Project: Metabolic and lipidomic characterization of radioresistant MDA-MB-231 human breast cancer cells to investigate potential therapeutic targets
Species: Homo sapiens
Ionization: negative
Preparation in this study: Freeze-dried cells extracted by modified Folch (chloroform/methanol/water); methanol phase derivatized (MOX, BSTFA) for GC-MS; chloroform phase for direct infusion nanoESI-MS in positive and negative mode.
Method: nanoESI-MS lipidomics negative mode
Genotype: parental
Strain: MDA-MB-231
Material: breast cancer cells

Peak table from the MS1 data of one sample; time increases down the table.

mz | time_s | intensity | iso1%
630.8 | 8 | 2.8e3 | -
578.3 | 8 | 2.7e3 | -
837.6 | 8 | 2.4e3 | 64
886.6 | 8 | 5.4e3 | -
1043.3 | 8 | 4.6e3 | -
759.6 | 8 | 4.2e3 | -
792.5 | 8 | 3.9e3 | -
775.6 | 8 | 3.1e3 | -
846.5 | 8 | 2.8e3 | -
576.2 | 8 | 2.5e3 | -
1015.6 | 8 | 2.5e3 | -
766.7 | 8 | 3.7e3 | 71
805.5 | 8 | 3.7e3 | -
784.6 | 8 | 3.4e3 | -
632.8 | 8 | 2.6e3 | 61
640.0 | 8 | 2.5e3 | -
593.5 | 8 | 2.4e3 | -
1067.8 | 8 | 2.4e3 | -
861.6 | 8 | 4.2e3 | -
888.7 | 8 | 3.5e3 | -
550.3 | 8 | 2.8e3 | -
615.3 | 8 | 2.7e3 | -
748.6 | 8 | 4.8e3 | -
607.9 | 8 | 3.9e3 | -
833.6 | 8 | 3.7e3 | -
796.4 | 8 | 3.4e3 | -
1013.2 | 8 | 2.8e3 | -
1013.6 | 8 | 2.7e3 | -
591.0 | 8 | 2.6e3 | -
566.3 | 8 | 6.1e3 | -
836.6 | 8 | 4.6e3 | -
611.8 | 8 | 3.6e3 | -
1014.5 | 8 | 2.9e3 | -
793.6 | 8 | 2.5e3 | -
1063.2 | 8 | 2.4e3 | -
539.0 | 8 | 5.6e3 | -
609.9 | 8 | 5.4e3 | -
594.8 | 8 | 3.9e3 | -
812.5 | 8 | 3.0e3 | -
580.3 | 8 | 2.9e3 | -
